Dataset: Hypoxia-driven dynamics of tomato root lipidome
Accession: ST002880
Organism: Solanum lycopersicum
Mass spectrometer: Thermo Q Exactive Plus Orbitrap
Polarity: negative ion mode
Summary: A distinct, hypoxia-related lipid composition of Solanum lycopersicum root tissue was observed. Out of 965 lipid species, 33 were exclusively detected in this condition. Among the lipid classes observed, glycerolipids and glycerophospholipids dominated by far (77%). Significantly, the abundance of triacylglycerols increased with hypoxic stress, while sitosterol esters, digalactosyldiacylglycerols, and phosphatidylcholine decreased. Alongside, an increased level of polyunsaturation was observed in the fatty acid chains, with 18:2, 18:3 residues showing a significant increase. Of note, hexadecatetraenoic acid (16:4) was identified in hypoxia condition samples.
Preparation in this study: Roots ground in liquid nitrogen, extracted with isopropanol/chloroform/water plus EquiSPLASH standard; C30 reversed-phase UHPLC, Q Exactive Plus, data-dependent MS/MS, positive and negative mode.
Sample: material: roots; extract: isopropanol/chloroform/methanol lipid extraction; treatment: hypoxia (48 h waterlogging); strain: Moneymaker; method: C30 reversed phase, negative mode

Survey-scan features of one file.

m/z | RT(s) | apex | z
336.855 | 491 | 7.8e4 | -
113.925 | 492 | 4.8e5 | -
794.498 | 492 | 8.0e4 | 1
752.487 | 492 | 6.6e4 | 1
115.916 | 492 | 6.0e4 | -
142.928 | 494 | 4.3e5 | -
117.918 | 495 | 2.8e5 | -
333.856 | 495 | 5.5e4 | -
113.925 | 496 | 4.8e5 | -
117.935 | 496 | 4.5e5 | -
112.944 | 496 | 9.9e4 | -
158.989 | 496 | 8.3e4 | -
112.980 | 496 | 1.6e5 | -
115.940 | 496 | 5.6e4 | -
113.987 | 496 | 4.7e5 | -
134.893 | 496 | 4.3e5 | -
428.187 | 496 | 3.3e5 | 1
100.924 | 496 | 2.4e5 | -
383.189 | 496 | 2.2e5 | -
593.406 | 496 | 1.2e5 | 1
248.960 | 497 | 1.1e5 | -
158.981 | 497 | 7.5e4 | -
113.023 | 498 | 1.4e5 | -
158.967 | 498 | 8.9e4 | -
115.915 | 498 | 7.6e4 | -
113.925 | 500 | 4.0e5 | -
536.372 | 500 | 7.7e4 | -
112.980 | 500 | 1.2e5 | -
112.945 | 501 | 9.0e4 | -
158.968 | 501 | 6.7e4 | -
131.914 | 502 | 1.8e5 | 1
142.928 | 504 | 4.1e5 | -
261.914 | 504 | 7.6e4 | -
115.915 | 504 | 6.2e4 | -
121.028 | 504 | 1.8e5 | 1
112.980 | 504 | 1.3e5 | -
158.968 | 504 | 6.7e4 | -
115.915 | 504 | 6.6e4 | -
113.925 | 505 | 4.0e5 | -
158.989 | 505 | 9.2e4 | -
113.023 | 507 | 1.1e5 | -
117.935 | 508 | 4.6e5 | -
624.424 | 508 | 4.2e5 | 1
619.421 | 511 | 2.3e5 | 1
142.928 | 511 | 3.2e5 | -
146.922 | 511 | 1.2e5 | -
112.946 | 512 | 9.0e4 | -
100.924 | 513 | 1.9e5 | -
158.968 | 513 | 6.8e4 | -
399.348 | 513 | 6.0e4 | -
113.024 | 513 | 1.0e5 | -
115.915 | 515 | 6.8e4 | -
144.916 | 515 | 5.8e4 | -
117.918 | 515 | 2.6e5 | -
130.928 | 515 | 1.9e5 | -
112.945 | 515 | 1.0e5 | -
113.925 | 516 | 4.2e5 | -
131.914 | 516 | 2.1e5 | -
837.482 | 516 | 8.9e4 | 1
142.928 | 517 | 4.3e5 | -
134.893 | 517 | 3.0e5 | -
142.928 | 519 | 4.0e5 | -
853.487 | 519 | 3.0e5 | 1
158.990 | 519 | 9.2e4 | -
304.898 | 519 | 6.1e4 | -
117.935 | 519 | 5.0e5 | -
112.981 | 519 | 1.5e5 | -
100.924 | 519 | 2.2e5 | -
115.915 | 521 | 6.1e4 | -
594.378 | 521 | 7.2e4 | -
112.980 | 522 | 1.4e5 | -
113.987 | 522 | 4.5e5 | -
113.023 | 523 | 1.3e5 | -
173.925 | 524 | 1.6e5 | -
160.934 | 524 | 8.9e4 | -
158.967 | 524 | 5.5e4 | -
103.039 | 525 | 1.1e5 | -
112.945 | 525 | 1.1e5 | -
142.928 | 526 | 4.2e5 | -
789.479 | 526 | 3.0e5 | 1
117.918 | 526 | 2.5e5 | -
112.980 | 526 | 1.5e5 | -
113.024 | 526 | 1.3e5 | -
113.925 | 526 | 4.2e5 | -
633.437 | 526 | 8.9e4 | 1
260.899 | 527 | 5.9e4 | -
158.990 | 527 | 9.1e4 | -
100.924 | 528 | 2.3e5 | -
113.925 | 529 | 3.8e5 | -
333.856 | 529 | 6.4e4 | -
417.876 | 529 | 7.6e4 | -
117.924 | 531 | 8.6e4 | -
100.924 | 532 | 2.4e5 | -
112.980 | 532 | 1.4e5 | -
115.915 | 532 | 7.0e4 | -
334.854 | 532 | 5.9e4 | -
842.555 | 532 | 5.9e4 | 1
158.968 | 532 | 5.5e4 | -
119.923 | 532 | 5.4e4 | -
134.893 | 532 | 3.4e5 | -
117.918 | 532 | 2.9e5 | -
199.850 | 532 | 2.0e5 | 1
259.900 | 532 | 1.9e5 | -
213.910 | 532 | 1.5e5 | -
136.890 | 532 | 1.1e5 | -
256.906 | 532 | 1.1e5 | -
608.393 | 532 | 9.9e4 | 1
201.858 | 532 | 8.4e4 | -
144.928 | 532 | 6.3e4 | -
336.855 | 533 | 8.1e4 | 1
113.925 | 533 | 4.4e5 | -
200.858 | 533 | 3.4e5 | -
303.898 | 533 | 2.6e5 | -
257.908 | 533 | 1.3e5 | -
117.924 | 533 | 8.6e4 | -
142.928 | 534 | 4.5e5 | -
210.916 | 534 | 8.7e4 | -
158.990 | 535 | 9.1e4 | -
100.924 | 536 | 2.3e5 | -
341.306 | 536 | 8.3e4 | 1
101.923 | 536 | 7.2e4 | -
158.981 | 536 | 5.8e4 | -
607.421 | 536 | 1.4e5 | 1
115.915 | 536 | 6.9e4 | -
158.967 | 539 | 5.9e4 | -
144.916 | 540 | 6.2e4 | -
706.445 | 541 | 3.9e5 | 1
144.928 | 541 | 5.9e4 | -
113.987 | 542 | 4.5e5 | -
142.928 | 542 | 4.4e5 | -
112.980 | 542 | 1.5e5 | -
113.925 | 542 | 4.2e5 | -
158.967 | 542 | 7.2e4 | -
149.936 | 543 | 4.0e5 | -
117.918 | 543 | 2.9e5 | -
145.049 | 543 | 2.0e5 | -
121.028 | 543 | 1.9e5 | -
113.023 | 543 | 1.4e5 | -
517.390 | 543 | 1.1e5 | 1
115.915 | 543 | 7.2e4 | -
129.018 | 544 | 6.7e4 | -
112.980 | 545 | 1.4e5 | -
158.989 | 545 | 8.4e4 | -
765.471 | 545 | 5.9e4 | -
112.980 | 547 | 1.2e5 | -
115.915 | 547 | 6.0e4 | -
113.024 | 548 | 1.2e5 | -
146.922 | 548 | 9.0e4 | -
158.989 | 549 | 8.2e4 | -
112.980 | 549 | 1.2e5 | -
487.379 | 549 | 6.2e4 | -
796.513 | 551 | 1.8e5 | -
620.425 | 551 | 1.0e5 | 1
112.946 | 551 | 9.0e4 | -
115.915 | 551 | 5.9e4 | -
158.969 | 551 | 6.2e4 | -
117.935 | 552 | 4.9e5 | -
127.039 | 552 | 5.8e4 | -
477.395 | 553 | 1.1e5 | -
619.421 | 553 | 2.6e5 | -
101.932 | 555 | 2.5e5 | -
797.517 | 555 | 9.0e4 | -
134.893 | 555 | 2.4e5 | -
791.495 | 556 | 5.0e5 | 1
113.925 | 556 | 5.0e5 | -
100.924 | 556 | 2.2e5 | -
131.914 | 556 | 2.0e5 | -
130.928 | 556 | 2.0e5 | -
112.980 | 556 | 1.5e5 | -
112.946 | 556 | 7.3e4 | -
115.915 | 556 | 6.6e4 | -
115.916 | 556 | 5.8e4 | -
112.980 | 557 | 1.4e5 | -
134.920 | 557 | 1.1e5 | -
112.944 | 560 | 1.2e5 | -
180.972 | 560 | 6.3e4 | -
158.990 | 560 | 1.1e5 | -
131.070 | 560 | 7.0e4 | -
803.197 | 561 | 1.6e5 | 1
112.980 | 561 | 1.4e5 | -
248.960 | 562 | 1.2e5 | 1
113.987 | 564 | 4.4e5 | -
149.936 | 564 | 3.6e5 | -
633.437 | 564 | 1.0e5 | 1
112.946 | 565 | 9.8e4 | -
638.440 | 566 | 1.9e5 | 1
142.928 | 566 | 2.2e5 | -
477.395 | 566 | 1.3e5 | 1
131.034 | 566 | 1.0e5 | -
158.990 | 567 | 9.7e4 | -
113.925 | 568 | 2.2e5 | -
146.922 | 568 | 1.2e5 | -
231.931 | 568 | 1.2e5 | -
112.981 | 568 | 1.1e5 | -
112.944 | 571 | 8.1e4 | -
708.461 | 571 | 1.0e5 | -
116.920 | 572 | 4.5e5 | -
113.925 | 572 | 2.0e5 | -
839.498 | 572 | 1.8e5 | 1
112.946 | 573 | 8.2e4 | -
829.487 | 573 | 6.4e4 | 1
112.981 | 574 | 1.2e5 | -
728.532 | 574 | 7.0e4 | 1
142.928 | 575 | 2.5e5 | -
817.487 | 575 | 1.4e5 | 1
112.980 | 575 | 1.3e5 | -
109.066 | 575 | 1.1e5 | -
109.178 | 575 | 6.6e4 | -
113.925 | 576 | 2.8e5 | -
117.935 | 577 | 4.2e5 | -
608.393 | 580 | 6.3e4 | -
691.434 | 580 | 1.0e5 | -
113.925 | 581 | 3.3e5 | -
145.086 | 581 | 7.3e4 | -
333.856 | 582 | 6.6e4 | -
550.388 | 582 | 5.3e5 | 1
136.890 | 582 | 2.0e5 | -
838.433 | 582 | 1.0e5 | 1
256.906 | 582 | 9.5e4 | -
330.857 | 582 | 5.6e4 | -
115.915 | 582 | 5.5e4 | -
220.877 | 583 | 3.0e5 | -
224.880 | 583 | 2.0e5 | -
135.893 | 583 | 6.7e4 | -
142.928 | 583 | 3.7e5 | -
621.437 | 583 | 3.6e5 | 1
200.858 | 583 | 3.1e5 | -
216.879 | 583 | 2.7e5 | -
201.858 | 583 | 7.0e4 | -
334.854 | 583 | 6.4e4 | -
159.893 | 583 | 6.2e4 | -
222.878 | 584 | 4.9e5 | -
219.878 | 584 | 3.0e5 | -
259.900 | 584 | 2.2e5 | 1
221.878 | 584 | 1.9e5 | -
218.877 | 584 | 1.8e5 | -
160.917 | 584 | 1.6e5 | -
130.928 | 584 | 1.5e5 | -
190.887 | 584 | 1.2e5 | -
336.855 | 584 | 1.1e5 | 1
184.889 | 584 | 8.3e4 | -
187.888 | 584 | 8.1e4 | -
160.891 | 584 | 5.8e4 | -
188.887 | 584 | 8.8e4 | -
156.894 | 584 | 6.1e4 | -
113.987 | 585 | 3.6e5 | -
162.892 | 585 | 9.2e4 | -
129.054 | 585 | 9.9e4 | -
806.497 | 585 | 7.5e4 | -
113.024 | 587 | 7.5e4 | -
817.487 | 588 | 9.8e4 | 1
770.498 | 588 | 8.9e4 | 1
113.987 | 591 | 4.1e5 | -
810.529 | 591 | 1.1e5 | 1
112.944 | 591 | 1.1e5 | -
158.990 | 591 | 9.0e4 | -
113.024 | 593 | 8.4e4 | -
112.980 | 593 | 1.5e5 | -
469.314 | 593 | 9.3e4 | 1
158.967 | 593 | 6.7e4 | -
130.928 | 594 | 1.4e5 | -
789.516 | 594 | 1.0e5 | 1
401.327 | 594 | 8.1e4 | 1
113.925 | 594 | 4.0e5 | -
149.936 | 594 | 3.7e5 | -
117.918 | 594 | 2.5e5 | -
115.915 | 594 | 6.8e4 | -
100.924 | 596 | 1.9e5 | -
146.926 | 596 | 9.8e4 | -
843.502 | 596 | 5.6e4 | -
142.928 | 596 | 4.0e5 | -
772.513 | 596 | 2.4e5 | 1
131.914 | 596 | 1.8e5 | -
112.945 | 596 | 1.2e5 | -
160.934 | 596 | 9.1e4 | -
101.923 | 596 | 7.6e4 | -
784.513 | 596 | 7.2e4 | 1
144.928 | 597 | 5.8e4 | -
100.924 | 598 | 2.2e5 | -
303.898 | 598 | 1.6e5 | -
257.908 | 598 | 1.0e5 | -
210.916 | 598 | 8.8e4 | -
118.923 | 599 | 3.2e5 | -
342.855 | 599 | 7.2e4 | -
115.915 | 599 | 6.3e4 | -
805.487 | 599 | 5.7e4 | 1
158.990 | 600 | 8.6e4 | -
146.921 | 601 | 1.9e5 | 1
729.471 | 601 | 1.1e5 | -
742.547 | 601 | 6.5e4 | 1
767.487 | 602 | 3.2e5 | 1
149.936 | 604 | 3.1e5 | -
112.980 | 604 | 1.5e5 | -
158.968 | 604 | 5.7e4 | -
764.487 | 604 | 3.4e5 | 1
213.910 | 604 | 1.7e5 | 1
199.850 | 604 | 1.2e5 | -
102.930 | 604 | 6.4e4 | -
824.545 | 606 | 1.7e5 | -
117.918 | 606 | 2.7e5 | -
113.987 | 607 | 4.6e5 | -
101.932 | 607 | 2.6e5 | -
825.548 | 607 | 7.6e4 | 1
618.477 | 608 | 1.6e5 | 1
113.925 | 608 | 4.4e5 | -
142.928 | 608 | 4.1e5 | -
130.928 | 608 | 1.6e5 | -
682.445 | 608 | 1.3e5 | 1
112.987 | 608 | 1.2e5 | -
134.920 | 608 | 1.0e5 | -
118.935 | 608 | 9.4e4 | -
158.990 | 608 | 9.2e4 | -
117.924 | 608 | 8.0e4 | -
115.923 | 608 | 6.0e4 | -
696.461 | 608 | 5.6e4 | -
920.595 | 609 | 2.5e5 | -
112.980 | 609 | 1.7e5 | -
778.503 | 609 | 1.2e5 | 1
112.945 | 609 | 1.2e5 | -
145.925 | 609 | 9.5e4 | -
115.915 | 609 | 6.8e4 | -
113.024 | 609 | 6.2e4 | -
144.917 | 609 | 5.7e4 | -
206.883 | 610 | 5.9e4 | -
113.925 | 611 | 4.0e5 | -
118.923 | 611 | 3.4e5 | -
121.028 | 611 | 1.8e5 | -
722.477 | 611 | 1.5e5 | 1
921.598 | 611 | 1.4e5 | -
112.989 | 612 | 6.4e4 | -
160.973 | 613 | 2.8e5 | 1
112.988 | 613 | 1.6e5 | -
158.990 | 613 | 1.1e5 | -
261.914 | 613 | 5.7e4 | -
113.987 | 614 | 5.0e5 | -
149.936 | 614 | 3.6e5 | 1
752.523 | 614 | 1.0e5 | 1
523.364 | 614 | 8.4e4 | 1
127.039 | 614 | 5.7e4 | -
158.981 | 615 | 5.8e4 | -
840.539 | 616 | 6.9e4 | -
113.023 | 617 | 1.6e5 | -
114.988 | 617 | 1.1e5 | -
158.968 | 617 | 6.7e4 | -
115.915 | 617 | 6.0e4 | -
144.917 | 617 | 5.7e4 | -
142.928 | 617 | 3.5e5 | -
652.456 | 617 | 3.3e5 | 1
112.980 | 617 | 1.6e5 | -
112.981 | 617 | 1.4e5 | -
160.978 | 617 | 1.0e5 | -
815.498 | 618 | 2.1e5 | 1
744.527 | 618 | 1.8e5 | 1
684.461 | 618 | 1.5e5 | 1
717.471 | 618 | 1.4e5 | 1
841.512 | 618 | 1.4e5 | 1
112.944 | 618 | 1.2e5 | -
564.403 | 618 | 9.8e4 | 1
456.218 | 619 | 7.0e4 | -
248.960 | 620 | 1.4e5 | -
146.922 | 620 | 1.2e5 | -
180.972 | 620 | 6.9e4 | -
157.049 | 620 | 6.3e4 | -
776.553 | 621 | 1.9e5 | 1
594.435 | 621 | 1.5e5 | 1
526.447 | 621 | 1.0e5 | 1
794.497 | 624 | 9.9e4 | 1
146.922 | 624 | 8.6e4 | -
145.922 | 625 | 2.5e5 | -
101.932 | 625 | 7.3e4 | -
729.470 | 627 | 5.9e4 | -
146.922 | 629 | 1.0e5 | -
841.513 | 630 | 1.4e5 | -
145.922 | 630 | 2.3e5 | -
112.981 | 631 | 7.5e4 | -
842.517 | 631 | 6.4e4 | 1
786.529 | 631 | 4.7e5 | -
787.532 | 633 | 2.1e5 | 1
116.920 | 633 | 1.9e5 | -
887.513 | 635 | 3.7e5 | 1
146.922 | 635 | 1.1e5 | -
142.928 | 636 | 1.2e5 | -
836.516 | 636 | 5.9e4 | 1
933.504 | 637 | 2.2e5 | 1
113.925 | 638 | 1.6e5 | -
877.215 | 638 | 2.4e5 | 1
112.980 | 639 | 8.3e4 | -
116.920 | 640 | 4.7e5 | -
113.987 | 641 | 4.1e5 | -
142.928 | 642 | 2.1e5 | -
231.931 | 642 | 1.6e5 | -
798.529 | 642 | 1.4e5 | 1
112.980 | 642 | 1.2e5 | -
158.990 | 642 | 7.7e4 | -
226.978 | 643 | 2.4e5 | -
113.925 | 643 | 2.3e5 | -
100.924 | 643 | 1.2e5 | 1
130.928 | 643 | 9.2e4 | -
113.024 | 643 | 7.1e4 | -
112.945 | 643 | 1.0e5 | -
